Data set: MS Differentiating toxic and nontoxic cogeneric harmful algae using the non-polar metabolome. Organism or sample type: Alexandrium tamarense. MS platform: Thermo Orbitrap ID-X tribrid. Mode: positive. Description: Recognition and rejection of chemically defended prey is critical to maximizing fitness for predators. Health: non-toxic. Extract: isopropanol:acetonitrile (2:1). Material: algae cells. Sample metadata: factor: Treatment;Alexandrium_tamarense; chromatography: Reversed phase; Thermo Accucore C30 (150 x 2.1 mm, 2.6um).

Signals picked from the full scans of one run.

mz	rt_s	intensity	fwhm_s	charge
736.532	142	4.1e5	8	-
867.601	142	3.8e5	8	-
668.473	143	3.0e6	3	1
720.505	143	2.7e6	4	1
826.511	143	1.3e6	4	1
862.646	143	1.3e6	2	1
831.466	143	9.4e5	4	1
980.558	143	9.3e5	4	1
748.407	143	8.8e5	3	-
928.614	143	7.5e5	7	-
806.578	143	6.0e5	9	1
883.553	143	4.3e5	9	1
808.558	143	4.0e5	11	-
750.404	143	3.9e5	3	-
825.567	143	3.8e5	2	-
844.521	144	1.8e6	6	1
897.559	144	1.8e6	7	-
818.620	144	1.6e6	3	1
748.536	144	1.2e6	6	1
800.516	144	1.1e6	3	1
845.486	144	8.6e5	3	-
563.265	144	6.3e5	2	-
845.561	144	5.1e5	4	-
823.576	144	5.0e5	4	-
784.578	144	4.5e5	3	-
674.440	144	4.1e5	3	-
868.524	144	3.9e5	4	1
815.527	144	2.8e6	3	1
722.520	144	2.2e6	4	1
340.394	144	2.0e6	3	1
374.307	144	1.5e6	2	1
676.478	144	1.4e6	3	1
884.565	144	1.1e6	8	1
612.447	144	7.9e5	3	-
878.578	144	6.2e5	6	1
828.460	144	4.9e5	3	-
376.319	144	4.1e5	7	-
708.543	145	3.1e6	3	-
713.511	145	2.4e6	4	1
846.537	145	2.2e6	5	1
703.588	145	2.0e6	4	-
685.578	145	2.0e6	4	-
331.284	145	1.5e6	4	1
774.594	145	1.5e6	3	1
406.329	145	1.4e6	5	1
313.274	145	1.3e6	4	1
427.195	145	1.1e6	3	-
683.543	145	1.0e6	2	1
836.471	145	9.7e5	8	1
779.549	145	8.7e5	2	-
481.314	145	7.6e5	3	-
712.430	145	7.5e5	3	-
173.448	145	7.0e5	12	-
1360.071	145	7.0e5	3	1
851.492	145	6.9e5	5	1
712.515	145	6.0e5	3	-
806.542	145	5.4e5	6	1
974.656	145	5.3e5	3	-
707.503	145	5.1e5	3	-
435.368	145	4.4e5	3	-
713.585	145	4.0e5	2	-
798.537	145	3.9e5	3	-
820.482	145	3.8e5	2	-
674.463	145	3.8e5	3	-
792.562	145	2.3e6	7	1
862.604	145	1.8e6	8	-
838.583	145	1.4e6	4	1
735.523	145	9.4e5	3	-
854.577	145	8.0e5	4	1
348.311	145	7.4e5	3	-
862.583	145	6.9e5	6	-
708.505	145	6.9e5	4	-
829.477	145	5.9e5	5	-
954.540	145	4.4e5	8	1
1022.656	145	4.1e5	4	-
841.542	145	3.8e5	10	-
408.368	146	3.5e6	4	1
828.526	146	2.4e6	4	1
730.568	146	2.1e6	3	1
833.481	146	1.9e6	4	1
391.342	146	1.6e6	4	-
660.424	146	1.5e6	3	1
738.552	146	1.0e6	3	1
714.390	146	9.6e5	3	1
940.651	146	8.1e5	4	1
697.363	146	7.2e5	3	-
733.449	146	7.0e5	3	1
663.424	146	5.1e5	3	-
719.345	146	5.0e5	3	-
686.542	146	3.7e6	3	1
583.415	146	3.2e6	3	1
828.562	146	2.5e6	9	1
822.535	146	2.2e6	4	1
643.436	146	1.6e6	3	1
830.542	146	1.3e6	6	1
338.342	146	1.3e6	11	-
369.298	146	1.2e6	3	-
956.646	146	8.9e5	7	1
812.589	146	8.7e5	3	1
990.579	146	8.6e5	4	1
882.550	146	8.6e5	7	-
691.497	146	8.0e5	2	1
250.178	146	7.3e5	3	-
654.437	146	7.3e5	3	1
863.586	146	6.4e5	4	-
742.421	146	5.9e5	2	-
836.567	146	5.7e5	9	1
582.458	146	5.3e5	3	-
809.482	146	4.9e5	7	1
975.660	146	4.8e5	4	-
643.397	146	4.5e5	5	1
944.646	146	4.3e5	2	-
702.552	146	3.8e5	3	-
364.342	147	2.8e6	3	1
347.316	147	2.6e6	3	1
932.602	147	2.5e6	3	1
228.196	147	2.1e6	4	1
628.195	147	2.1e6	3	1
937.557	147	2.0e6	3	1
900.599	147	1.9e6	3	1
625.425	147	1.1e6	3	1
835.497	147	9.6e5	4	1
647.471	147	8.3e5	3	1
732.616	147	7.4e5	3	-
714.605	147	7.3e5	6	1
226.180	147	4.6e5	3	-
778.502	147	4.3e5	2	-
774.552	147	1.4e6	3	1
432.388	147	1.3e6	6	-
392.374	147	1.0e6	3	-
384.347	147	8.6e5	12	-
728.425	147	7.6e5	3	1
960.633	147	6.0e5	3	1
430.353	147	5.8e5	3	-
608.473	147	5.7e5	2	-
487.447	147	4.7e5	7	-
538.431	147	4.5e5	3	-
926.635	148	2.4e6	4	1
778.526	148	1.5e6	3	1
924.620	148	1.1e6	8	1
798.479	148	1.1e6	3	1
303.289	148	9.9e5	4	-
578.406	148	7.3e5	3	-
882.586	148	5.9e5	3	1
702.479	148	5.9e5	3	1
804.526	148	5.5e5	4	-
868.630	148	5.2e5	2	-
900.620	148	4.6e5	2	1
610.489	148	4.6e5	2	-
978.666	148	4.3e5	3	1
866.578	149	1.7e6	4	1
746.520	149	1.6e6	4	1
696.526	149	9.2e5	4	1
603.444	149	6.4e5	3	1
409.452	149	2.9e6	3	1
986.489	149	2.3e6	4	1
907.350	149	1.0e6	3	1
494.405	149	4.3e5	3	-
844.437	150	3.6e6	3	1
885.368	150	2.7e6	3	1
816.599	150	7.7e5	3	1
764.487	150	1.4e6	4	1
844.594	150	1.3e6	4	1
760.536	150	1.0e6	4	1
559.418	150	9.2e5	3	1
818.505	150	8.3e5	4	1
713.462	150	5.9e5	3	1
429.405	150	5.8e5	7	1
948.568	150	5.3e5	3	1
910.581	150	4.2e5	7	-
515.392	151	1.2e6	3	1
652.500	151	9.5e5	4	1
941.654	151	5.7e5	2	-
566.463	151	5.4e5	3	-
861.566	151	1.6e6	3	1
473.431	151	1.2e6	4	-
756.541	151	8.3e5	3	1
784.476	151	7.4e5	4	1
832.636	151	5.6e5	2	-
752.510	151	5.4e5	3	1
538.468	151	4.1e5	3	-
656.452	151	4.0e5	6	-
964.651	152	2.4e6	3	1
854.614	152	2.0e6	3	1
868.570	152	9.5e5	7	-
762.552	152	6.7e5	4	1
244.191	152	6.5e5	4	-
780.541	152	4.6e5	3	1
728.510	152	1.8e6	4	1
384.326	152	9.4e5	3	1
802.510	152	8.8e5	4	-
494.442	152	8.6e5	3	1
810.549	152	5.0e5	4	1
790.583	152	4.9e5	6	1
788.610	152	4.1e5	2	-
939.573	153	3.3e6	4	1
962.648	153	1.5e6	3	1
471.366	153	1.5e6	3	1
934.617	153	9.6e5	4	1
917.591	153	8.5e5	4	1
950.635	153	5.4e5	4	1
922.556	153	7.0e5	4	-
522.437	153	6.8e5	3	1
608.473	153	6.6e5	3	1
882.609	153	5.2e5	5	1
744.584	153	5.0e5	3	1
312.326	154	1.7e6	4	1
891.559	154	1.1e6	3	1
714.446	154	1.1e6	3	1
450.415	154	9.5e5	3	1
622.489	154	4.1e5	3	-
492.462	154	3.9e5	3	1
422.384	155	3.5e6	3	1
427.339	155	1.6e6	3	1
405.357	155	1.3e6	3	1
700.557	155	8.2e5	3	-
311.237	155	5.3e5	4	-
1004.719	155	4.6e5	3	1
962.452	155	4.3e5	3	1
840.620	155	4.3e5	2	1
974.584	155	1.8e6	3	1
834.609	155	1.8e6	4	1
700.455	155	1.2e6	3	1
802.477	155	1.2e6	3	1
652.478	155	8.1e5	3	1
902.578	155	7.2e5	6	1
835.603	155	6.2e5	3	1
924.557	155	4.5e5	4	-
1050.688	155	4.4e5	3	1
816.598	155	3.9e5	5	-
1002.688	155	3.8e5	7	-
776.462	156	3.8e6	3	1
949.562	156	3.7e6	3	1
1875.071	156	1.5e6	3	1
792.562	156	1.0e6	7	1
972.549	156	6.4e5	4	1
954.517	156	5.5e5	2	-
605.420	156	3.9e5	4	1
776.568	156	2.8e6	8	1
852.599	156	2.2e6	4	1
766.526	156	2.0e6	4	1
560.396	156	1.6e6	5	1
546.437	156	1.2e6	4	1
396.326	156	9.2e5	3	1
656.531	156	6.6e5	3	1
897.559	156	6.3e5	5	-
775.555	156	3.8e5	6	-
826.604	157	3.0e6	4	1
378.358	157	2.3e6	3	1
828.547	157	1.9e6	3	1
806.557	157	1.5e6	3	1
361.331	157	1.4e6	4	1
406.389	157	8.8e5	3	-
802.547	157	7.2e5	6	1
749.797	157	6.9e5	3	1
850.529	157	5.9e5	3	1
664.479	157	5.9e5	4	1
492.405	157	4.3e5	4	-
780.599	157	4.2e5	3	-
564.447	157	3.8e5	3	-
725.521	157	3.8e5	3	2
383.313	157	7.6e5	3	-
478.389	157	7.1e5	3	-
703.508	157	6.3e5	3	-
848.513	157	6.0e5	3	1
625.425	157	4.0e5	9	-
871.589	157	3.8e5	3	1
436.342	158	2.0e6	4	-
478.410	158	1.2e6	3	-
455.334	158	1.2e6	3	-
413.266	158	1.1e6	3	1
612.505	158	8.6e5	3	-
386.411	158	8.4e5	3	-
414.442	158	7.1e5	2	-
450.379	158	5.2e5	4	-
826.532	158	4.7e5	3	-
415.342	158	4.0e5	3	-
726.672	158	3.9e5	2	-
992.682	158	3.8e6	3	1
936.569	158	3.2e6	3	1
753.612	158	1.4e6	3	1
789.636	158	1.3e6	3	1
385.390	158	1.3e6	3	1
284.295	158	1.2e6	3	-
342.350	158	1.1e6	3	-
896.556	158	9.0e5	5	-
774.552	158	8.4e5	4	-
624.640	158	8.2e5	2	-
568.478	158	7.3e5	3	-
806.534	158	6.6e5	2	-
173.449	158	5.8e5	3	-
744.541	158	5.2e5	3	-
343.263	158	4.8e5	4	-
761.481	158	4.5e5	3	-
399.406	158	3.8e5	2	-
864.545	158	3.8e5	2	-
922.560	159	1.3e6	8	-
823.532	159	9.9e5	9	-
912.620	159	9.8e5	5	1
702.214	159	7.6e5	4	-
1271.887	159	6.9e5	2	1
317.305	159	5.8e5	2	-
816.563	159	5.3e5	7	-
882.550	159	5.2e5	6	-
842.563	159	5.2e5	4	-
782.578	159	5.2e5	3	-
912.605	159	4.6e5	3	-
880.542	159	4.6e5	5	1
916.594	159	4.5e5	6	-
870.591	159	4.4e5	8	-
990.703	160	3.2e6	4	1
607.436	160	1.7e6	4	-
728.510	160	1.3e6	4	1
868.570	160	1.0e6	6	-
972.677	160	4.4e5	4	1
885.569	160	4.4e5	6	1
733.465	160	3.8e5	3	-
1018.646	160	1.3e6	4	1
1032.662	160	1.2e6	4	1
1879.604	160	8.8e5	4	-
333.242	160	7.1e5	4	-
976.563	160	5.0e5	4	1
502.410	160	4.4e5	7	-
1803.573	160	4.2e5	3	-
490.374	161	9.4e5	3	-
1709.011	161	7.0e5	4	1
910.641	161	6.4e5	3	-
786.516	161	6.0e5	4	-
769.489	161	5.8e5	4	1
931.541	161	5.0e5	4	1
1804.075	161	4.4e5	3	-
373.322	161	4.1e5	4	-
822.529	161	1.5e6	10	-
800.604	161	1.5e6	2	1
524.452	161	7.3e5	3	-
608.439	161	7.2e5	4	-
824.525	161	5.7e5	10	-
875.584	161	5.1e5	2	-
791.577	161	4.9e5	3	-
1212.877	161	3.8e5	3	-
976.651	162	1.7e6	3	1
974.564	162	9.2e5	4	1
923.563	162	9.1e5	10	1
869.574	162	7.0e5	7	-
654.494	162	5.7e5	6	-
798.588	162	5.6e5	6	-
922.605	162	5.4e5	3	1
900.599	162	5.3e5	7	1
583.415	162	3.5e6	3	1
628.478	162	3.0e6	4	1
800.567	162	1.0e6	3	-
840.620	162	8.9e5	3	1
593.442	162	7.9e5	4	1
820.573	162	7.5e5	3	-
1884.057	162	7.4e5	6	1
634.437	162	7.3e5	4	-
759.443	162	6.8e5	2	-
724.557	162	6.5e5	3	-
874.604	162	6.2e5	6	1
712.573	162	5.3e5	3	-
654.515	162	4.5e5	2	-
795.551	162	4.4e5	2	-
842.542	162	4.2e5	8	-
808.573	162	4.0e5	4	-
582.407	162	3.9e5	4	-
561.415	162	3.9e5	3	-
856.578	162	3.8e5	2	-
656.510	163	1.2e6	4	1
698.557	163	8.6e5	2	1
688.500	163	6.6e5	3	-
480.426	163	6.2e5	3	-
730.583	163	6.1e5	3	1
436.342	163	3.2e6	3	1
416.373	163	2.5e6	3	-
393.298	163	2.0e6	3	1
478.389	163	1.1e6	3	-
388.342	163	9.3e5	6	-
891.605	163	6.9e5	3	-
492.405	163	6.9e5	3	-
279.159	163	6.6e5	6	-
1000.648	163	6.4e5	2	-
458.420	163	4.6e5	8	1
783.575	163	4.5e5	2	-
1080.798	163	4.2e5	3	-
633.434	164	1.6e6	4	-
434.384	164	7.9e5	3	1
659.450	164	7.5e5	4	-
661.465	164	6.0e5	3	1
1276.705	164	5.9e5	4	-
259.190	164	5.3e5	4	-
1315.866	164	5.3e5	2	-
743.448	164	5.2e5	4	-
610.489	164	4.0e5	2	-
439.318	164	3.8e5	2	-
792.518	165	3.6e6	3	1
746.596	165	1.9e6	2	-
643.293	165	1.8e6	2	1
708.416	165	1.7e6	3	1
739.606	165	1.7e6	3	-
666.369	165	1.4e6	3	1
